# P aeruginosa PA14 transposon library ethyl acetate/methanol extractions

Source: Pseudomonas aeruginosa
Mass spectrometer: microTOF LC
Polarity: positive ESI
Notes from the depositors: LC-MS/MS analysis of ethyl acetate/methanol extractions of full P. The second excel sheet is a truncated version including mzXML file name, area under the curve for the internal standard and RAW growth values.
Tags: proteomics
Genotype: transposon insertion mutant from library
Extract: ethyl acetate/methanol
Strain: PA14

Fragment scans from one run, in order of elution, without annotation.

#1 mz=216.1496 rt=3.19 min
# Vs (above 70% of base peak)
159.0714
# M (10-30%)
120.0496 172.0770
# W (below 10%)
84.9623 130.0668 158.0607 160.0762 173.0775 177.0500 186.0535

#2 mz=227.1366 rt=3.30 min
# Vs (above 70% of base peak)
159.0701
# S (30-70%)
172.0827 179.0631
# M (10-30%)
158.0628 160.0770 180.0602 198.0992 207.0625
# W (below 10%)
128.0569 130.0701 152.0445 171.0872 181.0759 184.0819 186.0939 208.0655 225.0730 225.1541

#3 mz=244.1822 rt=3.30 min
# Vs (above 70% of base peak)
159.0724
# S (30-70%)
154.0732 168.0822 170.0548 172.0725
# M (10-30%)
130.0684 184.1511 185.0952 186.1200 199.0963 202.0484 210.0915 226.0541 242.1545

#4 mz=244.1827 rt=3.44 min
# Vs (above 70% of base peak)
159.0702 172.0732
# M (10-30%)
117.9975 130.0772 173.0811 184.0811 185.9714 186.0991 242.1531
# W (below 10%)
83.0864 120.0490 156.0809 160.0720 162.0540 210.0814 215.1003 217.1432

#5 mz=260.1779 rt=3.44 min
# Vs (above 70% of base peak)
159.0680 175.0712
# S (30-70%)
107.0469 147.0681 172.0743 173.0850 174.0508 176.0750 186.1000 188.0723 203.1000 214.1198 258.1898
# M (10-30%)
104.0477 163.0537 184.1158 189.0790 252.9650

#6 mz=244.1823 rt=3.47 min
# Vs (above 70% of base peak)
159.0712
# S (30-70%)
172.0812
# M (10-30%)
146.0539 154.0727 158.0652 160.0696 174.0930 177.1086 184.0813 185.0827 187.0860
# W (below 10%)
130.0770 168.0847 173.0814 183.9689 242.1543

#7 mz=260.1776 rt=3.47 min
# Vs (above 70% of base peak)
175.0678
# S (30-70%)
172.0803 176.0689 186.0903 242.1617
# M (10-30%)
147.0739 159.0657 160.0641 162.0704 187.1034 188.0770 189.0764 233.1137 258.1931

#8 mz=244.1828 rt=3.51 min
# Vs (above 70% of base peak)
159.0712
# S (30-70%)
172.0799 184.0817
# M (10-30%)
146.0618 158.0680 173.0860 185.0844 186.0935 227.1764 242.1541
# W (below 10%)
119.9655

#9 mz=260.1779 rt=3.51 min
# Vs (above 70% of base peak)
175.0650
# S (30-70%)
147.0727 159.0677
# M (10-30%)
113.9887 119.0735 133.0676 146.0651 160.0724 163.1110 172.0757 174.0512 176.0669 188.0727 189.0706 199.0960 249.1375 258.1613

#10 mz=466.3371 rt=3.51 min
# Vs (above 70% of base peak)
412.2881
# S (30-70%)
319.2481 337.2566
# M (10-30%)
145.1004 158.0865 159.1196 171.1172 199.1520 209.1395 211.1437 213.1704 413.2854
# W (below 10%)
95.0821 157.1072 175.1405 185.1089 201.1701 212.1380 223.1453 227.1573 228.1864 237.1597 238.1548 240.1248 251.1842 256.2101 263.1851 265.1912 267.2650 293.2265 295.2113 299.2115 341.1180 355.2584 367.1203 395.2680

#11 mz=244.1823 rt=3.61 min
# Vs (above 70% of base peak)
159.0695
# S (30-70%)
172.0807 184.0770
# M (10-30%)
158.0612 160.0781 186.0987 242.1573
# W (below 10%)
130.0680 145.0543 146.0677 161.0740 162.0625 168.0819 173.0770 174.0932 177.0410 183.0710 185.0841 198.0966 200.1136

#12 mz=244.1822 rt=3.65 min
# Vs (above 70% of base peak)
159.0702
# S (30-70%)
172.0775
# M (10-30%)
184.0765 185.0882 242.1545
# W (below 10%)
158.0631 160.0783 173.0831 174.0988

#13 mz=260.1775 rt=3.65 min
# Vs (above 70% of base peak)
159.0654 175.0661
# S (30-70%)
147.0728 158.0625 172.0807 186.0861
# M (10-30%)
116.0532 122.0691 148.0717 155.0794 160.0724 162.0625 174.0512 176.0726 177.0806 188.0676 189.0794 190.0800 258.1842

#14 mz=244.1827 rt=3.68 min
# Vs (above 70% of base peak)
159.0712
# S (30-70%)
172.0785
# M (10-30%)
160.0737 184.0793 185.0864 242.1537
# W (below 10%)
130.0651 162.0542 173.0820 186.1020

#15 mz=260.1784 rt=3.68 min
# Vs (above 70% of base peak)
175.0665 258.1864
# S (30-70%)
129.1046 140.0918 147.0773 159.0647 160.0668 164.0648 176.0667 206.9245
# M (10-30%)
119.0761 133.0527 146.0694 159.8062 162.0516 186.0603 188.0694 190.0987 214.1387 234.9471

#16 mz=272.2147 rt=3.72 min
# Vs (above 70% of base peak)
159.0675 184.0782 270.1900
# S (30-70%)
172.0765 185.0833
# M (10-30%)
144.0428 160.0717 168.0819 173.0800 186.0956 212.1103 240.9653 270.0681
# W (below 10%)
107.0670 120.0633 131.0751 135.0826 145.0544 169.0834 175.0743 177.0241 186.9294 187.1070 188.0641 198.0899 199.1050 205.1589 217.1814

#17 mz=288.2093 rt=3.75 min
# Vs (above 70% of base peak)
270.1877
# M (10-30%)
159.0716 160.0724 184.0783 198.0969 271.1933
# W (below 10%)
130.0628 161.0824 168.0822 173.0738 175.0655 177.0837 188.0818 199.1017 212.1106 239.1385 247.1311 286.1805

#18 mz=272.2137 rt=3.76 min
# Vs (above 70% of base peak)
159.0676 270.1891
# S (30-70%)
184.0770 185.0830
# M (10-30%)
145.0546 160.0730 168.0825 172.0761 173.0829 186.0958 198.0954
# W (below 10%)
115.0599 118.0750 130.0701 158.0548 170.0653 174.0852 175.0622 188.0668 202.1086 214.1207 226.0925 229.9814 270.0896

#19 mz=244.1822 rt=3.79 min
# Vs (above 70% of base peak)
159.0706
# S (30-70%)
172.0777
# M (10-30%)
160.0743 184.0774 242.1581
# W (below 10%)
145.0544 158.0618 168.0863 173.0823 175.0704 185.0864 186.0876 198.0925

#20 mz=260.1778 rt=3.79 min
# Vs (above 70% of base peak)
159.0702 175.0651
# M (10-30%)
130.0699 146.0696 147.0695 162.0566 184.0755 186.0667 258.1865
# W (below 10%)
116.0533 119.0805 144.0428 154.0888 160.0704 163.0542 172.0768 173.9840 177.0835 183.0712 185.0776 187.1037 188.0728 189.0837 198.0945 199.0961 214.1204

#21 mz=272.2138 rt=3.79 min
# Vs (above 70% of base peak)
270.1901
# S (30-70%)
159.0695 172.0788 184.0797
# M (10-30%)
185.0865 270.0721
# W (below 10%)
118.0560 134.0769 145.0544 158.0546 160.0755 168.0985 173.0877 186.0861 198.0900 199.1051 212.1010 236.0823

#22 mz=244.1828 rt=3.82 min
# Vs (above 70% of base peak)
159.0713 184.0788
# S (30-70%)
172.0763 185.0849 242.1580
# M (10-30%)
160.0736 186.0917
# W (below 10%)
168.0867 173.0840 198.0904

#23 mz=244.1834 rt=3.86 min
# Vs (above 70% of base peak)
159.0713
# S (30-70%)
172.0780
# M (10-30%)
160.0751
# W (below 10%)
130.0689 158.0637 173.0839 186.0931

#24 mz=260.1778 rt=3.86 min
# Vs (above 70% of base peak)
175.0659
# S (30-70%)
172.0749 188.0740 258.1839
# M (10-30%)
146.0640 147.0703 159.0722 176.0648
# W (below 10%)
81.0829 107.0539 144.0472 158.0669 160.0761 162.0592 174.0786 177.0797 177.1940 179.0742 184.0733 186.0591 188.0031 188.9799 200.1094 204.1059 242.1645

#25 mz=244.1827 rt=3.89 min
# Vs (above 70% of base peak)
159.0703
# S (30-70%)
172.0782
# M (10-30%)
185.0856
# W (below 10%)
158.0602 160.0791 173.0837 184.0818 202.0843 242.1588

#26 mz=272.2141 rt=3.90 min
# Vs (above 70% of base peak)
270.1885
# S (30-70%)
159.0699 172.0771 184.0794 185.0826
# M (10-30%)
160.0752 168.0838
# W (below 10%)
91.0546 111.0811 129.0685 146.0541 156.0878 158.0597 173.0796 174.0933 186.0903 188.1077 198.0934 200.2309 215.1476 226.1208

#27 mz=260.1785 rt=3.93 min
# Vs (above 70% of base peak)
175.0660
# S (30-70%)
146.0613 159.0702 172.0756 188.0716
# M (10-30%)
147.0744 158.0638 160.0749 162.0590 176.0728 186.0946 200.1105 258.1876
# W (below 10%)
116.0554 130.0686 163.0623 173.0862 177.0672 189.0864 242.1490

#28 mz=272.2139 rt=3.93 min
# Vs (above 70% of base peak)
270.1894
# S (30-70%)
159.0701 172.0805 184.0781 185.0853
# M (10-30%)
130.0699 168.0849 198.0963
# W (below 10%)
162.0659 170.0603 171.0620 173.0816 174.0880 175.0643 177.0411 186.0834 187.0863 199.1051 200.1020 226.1003 252.1654

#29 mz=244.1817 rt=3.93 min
# Vs (above 70% of base peak)
159.0702
# M (10-30%)
122.8734 130.0699 160.0759 172.0773 173.0867 184.0804 186.0890 242.1543

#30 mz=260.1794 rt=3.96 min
# Vs (above 70% of base peak)
159.0698
# S (30-70%)
162.0563 172.0782 175.0667 186.0953 258.1887
# M (10-30%)
146.0629 147.0701 158.0629 160.0706 176.0715 188.0740
# W (below 10%)
144.0508 148.0759 173.0806 177.0680 184.0816 189.0820 200.1073 206.9432 214.1313 242.1604

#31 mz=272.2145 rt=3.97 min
# Vs (above 70% of base peak)
159.0704 270.1893
# S (30-70%)
172.0759 184.0795 185.0847
# M (10-30%)
160.0803 168.0817 186.0900 198.0951
# W (below 10%)
125.0379 130.0675 146.0695 156.0813 170.0712 183.0711 188.0641 199.0960 211.0903 268.1725

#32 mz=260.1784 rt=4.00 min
# Vs (above 70% of base peak)
175.0653
# M (10-30%)
146.0622 147.0694 159.0716 162.0531 176.0696 258.1885
# W (below 10%)
130.0668 158.0675 160.0800 173.0811 174.0603 186.0908 188.0771 189.0789 190.0795

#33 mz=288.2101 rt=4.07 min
# Vs (above 70% of base peak)
175.0666 286.1847
# S (30-70%)
159.0678 176.0671 186.0592 270.1881
# M (10-30%)
183.0713 187.0638 188.0869 199.1114 228.1674 285.1674

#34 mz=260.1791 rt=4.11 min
# Vs (above 70% of base peak)
175.0661
# M (10-30%)
146.0626 147.0705 176.0690 188.0744 258.1870
# W (below 10%)
159.0697 189.0786

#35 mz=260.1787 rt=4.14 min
# Vs (above 70% of base peak)
175.0654
# S (30-70%)
147.0706 258.1873
# M (10-30%)
146.0607 159.0711 176.0700 188.0715
# W (below 10%)
186.0614 189.0790 202.0840

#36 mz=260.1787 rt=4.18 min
# Vs (above 70% of base peak)
175.0654 258.1868
# S (30-70%)
159.0707 176.0725
# M (10-30%)
146.0631 147.0691 172.0765 186.0587 188.0722
# W (below 10%)
160.0746 173.0732 200.0679 202.0927

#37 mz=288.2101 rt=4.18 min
# Vs (above 70% of base peak)
175.0644 286.1861
# S (30-70%)
159.0700 176.0782 186.0631
# M (10-30%)
132.0836 158.0540 160.0754 162.0539 163.0535 168.0813 172.0710 183.0705 184.0810 187.0635 188.0853 198.0838 198.8346 200.0770 214.0965 228.0990 232.9576 240.1390 245.1483 265.0698

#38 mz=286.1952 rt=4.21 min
# Vs (above 70% of base peak)
175.0657
# S (30-70%)
159.0713 184.0792 185.0886 186.0576 188.0722 284.1974
# M (10-30%)
147.0723 154.0567 158.0572 160.0800 162.0540 171.0697 172.0769 187.0655 198.1015 199.1030 202.1200 214.1290 232.1702 254.1524
# W (below 10%)
146.0650 176.0749 201.0882 240.1439

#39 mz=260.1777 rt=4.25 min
# Vs (above 70% of base peak)
175.0661
# S (30-70%)
146.0618 147.0680 186.0585 187.0605 188.0716 258.1543
# M (10-30%)
176.0686
# W (below 10%)
159.0773 160.0402 161.0417 174.0548 177.0749 184.0730 190.0800 198.0989 200.1073 202.0886 234.9474

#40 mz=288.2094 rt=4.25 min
# Vs (above 70% of base peak)
159.0698 175.0655 186.0595 286.1809
# S (30-70%)
146.0618 172.0776 176.0713 198.0957
# M (10-30%)
147.0683 160.0752 161.1388 162.0544 163.0622 174.0553 184.0830 187.0601 188.0770 196.0764 197.0863 200.1047 214.0830 228.1672 230.1163 255.1704 256.1795 258.1935
# W (below 10%)
130.0626 173.0771 183.0711
